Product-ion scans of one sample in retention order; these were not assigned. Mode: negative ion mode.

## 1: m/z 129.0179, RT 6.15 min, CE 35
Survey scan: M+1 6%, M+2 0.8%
# Peak m/z,Abund
114.0183,39
113.0232,3
88.0389,100
87.0438,8
86.0233,8
82.8663,2
72.9916,7
70.0284,11
68.0809,2
67.0171,3
66.0998,2
59.0122,5

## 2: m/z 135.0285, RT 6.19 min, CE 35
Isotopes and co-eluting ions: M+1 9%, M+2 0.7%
# Peak m/z,Abund
135.0284,68
117.0180,9
89.0229,4
76.0106,3
75.0073,100
72.9917,13
71.0124,3
59.0125,4

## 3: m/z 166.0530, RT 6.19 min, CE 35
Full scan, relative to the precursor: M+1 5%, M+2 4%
# Peak m/z,Abund
166.0530,100
124.0137,8
124.0058,1
122.0310,1
96.0187,1
80.9637,3
79.9559,36
79.9346,1
68.9943,6

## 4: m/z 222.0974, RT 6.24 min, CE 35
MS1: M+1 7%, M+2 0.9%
# Peak m/z,Abund
130.0494,11
101.0229,33
87.0072,7
86.0598,1
83.0123,4
73.0280,41
71.0124,13
60.9917,100
59.9839,12
59.0124,11
57.0331,10

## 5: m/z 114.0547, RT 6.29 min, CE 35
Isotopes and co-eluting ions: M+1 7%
# Peak m/z,Abund
114.0546,100
86.0230,1
71.0124,3
66.0334,2

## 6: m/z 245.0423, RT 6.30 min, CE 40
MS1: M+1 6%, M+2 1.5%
# Peak m/z,Abund
245.0422,23
171.0050,54
153.0443,2
152.9945,100
152.9743,2
152.9388,1
129.1019,2
116.0703,1
96.9681,5
78.9575,61
60.9917,3

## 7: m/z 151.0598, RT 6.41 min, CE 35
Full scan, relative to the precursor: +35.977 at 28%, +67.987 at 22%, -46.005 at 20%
# Peak m/z,Abund
131.4987,30
78.9575,100
52.6535,27

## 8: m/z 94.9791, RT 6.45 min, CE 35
# Peak m/z,Abund
94.9791,49
77.9681,1
76.9685,100

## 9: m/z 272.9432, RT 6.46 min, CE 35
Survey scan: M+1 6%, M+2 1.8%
# Peak m/z,Abund
116.0341,1
80.9153,100
80.8936,1
78.9174,2

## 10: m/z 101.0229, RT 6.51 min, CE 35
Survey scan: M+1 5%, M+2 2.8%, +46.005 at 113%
# Peak m/z,Abund
101.0230,3
99.0412,7
71.9874,2
71.0126,3
60.9917,55
57.0332,5
56.9944,100

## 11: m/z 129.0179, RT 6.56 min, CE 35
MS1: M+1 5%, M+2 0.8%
# Peak m/z,Abund
129.0173,12
111.0073,3
99.0071,3
85.9991,2
85.0644,2
85.0280,47
83.0122,6
71.0124,4
68.9943,35
68.0209,2
67.0174,100
58.9924,48
57.0332,40
55.0178,2

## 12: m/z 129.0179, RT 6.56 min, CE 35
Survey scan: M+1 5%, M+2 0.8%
# Peak m/z,Abund
88.0388,100
87.0548,73
87.0436,97
74.0233,64
60.0042,21

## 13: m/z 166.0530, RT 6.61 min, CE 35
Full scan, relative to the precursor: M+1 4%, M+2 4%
# Peak m/z,Abund
166.0530,100
142.0235,1
124.0138,11
122.0314,1
96.0188,2
80.9636,3
79.9558,35
76.0107,1
75.0072,1
68.9943,8

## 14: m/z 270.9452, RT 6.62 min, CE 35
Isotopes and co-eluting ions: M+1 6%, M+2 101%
# Peak m/z,Abund
89.0230,1
78.9174,100
78.8966,1

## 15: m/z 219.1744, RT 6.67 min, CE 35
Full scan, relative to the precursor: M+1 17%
# Peak m/z,Abund
219.1745,100
183.0774,1
181.0709,2

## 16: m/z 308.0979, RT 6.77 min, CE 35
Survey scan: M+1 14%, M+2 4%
# Peak m/z,Abund
207.0671,6
189.0563,4
170.0445,12
126.0544,2
119.0334,1
118.0495,6
101.0229,1
100.0386,2
98.0596,17
96.9682,1
87.0308,2
87.0073,100
86.9868,2
74.0234,1
71.0123,1
59.0124,1

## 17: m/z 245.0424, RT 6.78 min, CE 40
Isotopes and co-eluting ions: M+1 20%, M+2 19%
# Peak m/z,Abund
245.0425,25
201.0682,4
171.0050,60
170.9486,2
152.9945,100
144.0458,29
138.1435,3
130.1505,2
119.0336,28
116.0704,3
113.0235,3
112.9865,22
111.0074,4
101.0229,54
100.0203,3
98.0041,5
96.9682,5
89.0229,32
78.9575,62
72.9920,3
72.0078,5
71.0124,23
61.9870,5
60.9916,29
59.0124,24
58.0045,2

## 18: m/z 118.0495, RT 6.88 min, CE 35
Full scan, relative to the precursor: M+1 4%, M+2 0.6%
# Peak m/z,Abund
118.0495,41
75.0267,2
74.0233,100
73.0109,2
72.0076,98

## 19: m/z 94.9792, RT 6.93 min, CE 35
# Peak m/z,Abund
94.9791,47
76.9685,100

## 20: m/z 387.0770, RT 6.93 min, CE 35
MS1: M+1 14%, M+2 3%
# Peak m/z,Abund
195.1208,1
195.0847,1
195.0807,1
195.0498,100
177.0391,16
159.0284,2
141.0179,1
129.0178,7
99.0071,1
89.0230,3
87.0072,3
85.0280,1
75.0073,15
71.0123,1
59.0122,1

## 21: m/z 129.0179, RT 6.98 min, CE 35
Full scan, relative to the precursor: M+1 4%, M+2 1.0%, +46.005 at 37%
# Peak m/z,Abund
129.0170,13
111.0073,6
99.0078,4
88.0606,3
88.0389,46
85.0281,30
84.0437,5
83.0123,8
73.9317,3
73.0281,6
71.0123,12
68.9943,47
67.0175,100
58.9924,51
57.0332,35

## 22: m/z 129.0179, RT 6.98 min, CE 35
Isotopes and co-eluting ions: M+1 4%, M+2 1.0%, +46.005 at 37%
# Peak m/z,Abund
126.8503,28
113.0230,24
89.0424,58
88.0389,71
87.8614,26
87.0549,71
87.0437,100
85.0277,44
77.9508,25
74.0236,44
59.0124,26
53.0374,20

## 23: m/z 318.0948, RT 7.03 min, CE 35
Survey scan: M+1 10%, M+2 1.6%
# Peak m/z,Abund
256.0945,3
226.0478,10
197.0208,26
182.0575,12
181.0259,7
171.0291,1
171.0050,100
170.9468,1
167.0101,4
152.9945,25
150.9786,1
126.0018,7
124.9994,36
124.0057,2
122.9838,4
96.9681,9
78.9575,47
60.9917,25

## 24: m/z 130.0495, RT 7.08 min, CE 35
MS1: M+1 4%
# Peak m/z,Abund
130.0495,46
128.0338,17
112.0389,1
89.0423,2
88.0639,1
88.0389,100
88.0173,2
84.0440,3
73.0280,2
71.0123,2
68.0492,2

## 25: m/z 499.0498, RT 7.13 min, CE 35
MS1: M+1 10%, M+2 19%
# Peak m/z,Abund
249.0211,2
124.0453,1
124.0058,100
123.9716,2
79.9556,1

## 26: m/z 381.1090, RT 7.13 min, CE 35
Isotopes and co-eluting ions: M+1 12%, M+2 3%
# Peak m/z,Abund
124.0392,1
124.0059,100
123.9674,2
79.9558,4

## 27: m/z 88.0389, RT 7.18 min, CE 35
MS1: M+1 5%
# Peak m/z,Abund
88.0629,1
88.0389,100
88.0171,2

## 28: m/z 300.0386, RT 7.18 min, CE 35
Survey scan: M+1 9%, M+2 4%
# Peak m/z,Abund
175.0235,24
124.0420,2
124.0059,100
115.0022,17
87.0073,3
79.9558,4
71.0124,4
59.0124,1

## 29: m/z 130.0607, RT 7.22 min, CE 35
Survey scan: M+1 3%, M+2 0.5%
# Peak m/z,Abund
128.0338,2
89.0421,2
88.0625,2
88.0389,100
88.0185,2

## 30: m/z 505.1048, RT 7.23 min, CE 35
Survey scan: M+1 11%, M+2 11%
# Peak m/z,Abund
124.0059,100
123.9699,2
79.9556,1

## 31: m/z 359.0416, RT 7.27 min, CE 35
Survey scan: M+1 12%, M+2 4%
# Peak m/z,Abund
359.0417,4
269.0473,2
219.0311,5
201.0510,1
201.0199,100
200.9425,1
200.0236,2
183.0092,1
175.0235,15
157.0299,2
157.0130,6
139.0185,6
139.0022,23
127.0020,1
115.0022,6
113.0230,5
111.0244,1
111.0073,6
101.0401,3
95.0123,18
87.0072,1
85.0280,5
85.0088,1
83.0123,14
71.0124,2
67.0175,2
61.0088,3

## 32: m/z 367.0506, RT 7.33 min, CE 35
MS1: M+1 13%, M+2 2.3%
# Peak m/z,Abund
191.0184,2
175.0904,1
175.0480,2
175.0235,100
174.9921,1
174.9645,1
147.0284,4
129.0178,15
127.0024,1
115.0022,66
113.0233,1
112.9867,1
111.0074,3
101.0229,13
89.0229,4
87.0073,44
85.0280,5
83.0124,3
75.0073,1
73.0280,1
72.9916,2
71.0124,19
59.0124,6
57.0331,5

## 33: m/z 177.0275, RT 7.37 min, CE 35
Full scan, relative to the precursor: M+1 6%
# Peak m/z,Abund
168.9476,55
161.0440,26
124.0058,51
101.0228,23
89.0714,14
89.0230,43
87.0074,44
85.0281,16
71.0123,100
59.0124,58
55.0286,10

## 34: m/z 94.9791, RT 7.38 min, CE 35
# Peak m/z,Abund
94.9791,49
76.9686,100

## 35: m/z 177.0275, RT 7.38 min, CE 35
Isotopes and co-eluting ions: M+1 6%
# Peak m/z,Abund
177.0281,40
167.9089,1
118.0097,3
117.0408,1
117.0065,100
116.9757,1
116.0056,15
115.0352,1
115.0275,1
115.0023,54
111.0070,1
90.0147,1
89.0115,38
88.0107,9
87.0073,40
86.0317,1
85.0279,3
83.0123,1
74.9959,2
73.0278,2
73.0165,18
72.9915,3
72.0157,6
71.0124,41
61.0166,7
60.0157,2
59.0124,13

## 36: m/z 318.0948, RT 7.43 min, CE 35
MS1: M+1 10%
# Peak m/z,Abund
256.0940,3
226.0477,10
197.0208,29
182.0574,11
181.0255,6
171.0657,1
171.0051,100
170.9502,1
167.0104,5
152.9946,27
151.0151,2
150.9786,2
126.0019,9
124.9994,36
124.0060,4
122.9840,4
96.9681,10
78.9575,46
60.9917,24

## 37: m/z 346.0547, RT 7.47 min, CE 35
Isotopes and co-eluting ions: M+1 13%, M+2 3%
# Peak m/z,Abund
346.0546,4
211.0003,2
192.9894,2
150.9790,6
138.9786,2
134.0457,14
96.9681,36
78.9576,100

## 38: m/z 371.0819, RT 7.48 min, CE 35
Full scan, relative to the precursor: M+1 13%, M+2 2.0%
# Peak m/z,Abund
195.1276,1
195.0498,100
194.9821,1
177.0392,6
175.0234,44
159.0286,12
129.0178,18
115.0022,27
111.0073,2
99.0073,5
89.0229,2
87.0073,7
85.0280,2
75.0073,17
72.9914,1
71.0124,7
59.0123,2

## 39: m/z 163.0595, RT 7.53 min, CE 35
# Peak m/z,Abund
152.9701,7
145.0495,4
143.0336,4
124.0433,2
124.0059,100
103.0296,10
103.0022,7
102.0538,3
101.0710,2
101.0503,37
101.0230,7
100.0469,16
96.9647,7
94.9790,2
85.0282,5
79.9558,5
71.0124,5
61.0190,2
59.0398,10
59.0372,2
59.0124,7
58.0365,9
57.0332,8

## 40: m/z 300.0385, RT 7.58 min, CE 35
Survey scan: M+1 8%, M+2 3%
# Peak m/z,Abund
175.0234,25
124.0385,1
124.0059,100
123.9680,2
115.0022,17
87.0073,3
79.9558,4
71.0124,4

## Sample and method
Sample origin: Mus musculus
Instrument: Thermo Q Exactive Orbitrap
Study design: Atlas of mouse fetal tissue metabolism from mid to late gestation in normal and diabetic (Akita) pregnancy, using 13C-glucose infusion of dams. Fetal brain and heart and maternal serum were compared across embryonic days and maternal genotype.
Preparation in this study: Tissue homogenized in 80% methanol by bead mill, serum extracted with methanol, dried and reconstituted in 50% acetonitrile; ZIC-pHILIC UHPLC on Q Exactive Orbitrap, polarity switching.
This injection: treatment: 13C-glucose infusion of dam for 3 hours; genotype: wild type dam; time: embryonic day 15; material: fetal brain; health: normal pregnancy (euglycemic)
Dataset: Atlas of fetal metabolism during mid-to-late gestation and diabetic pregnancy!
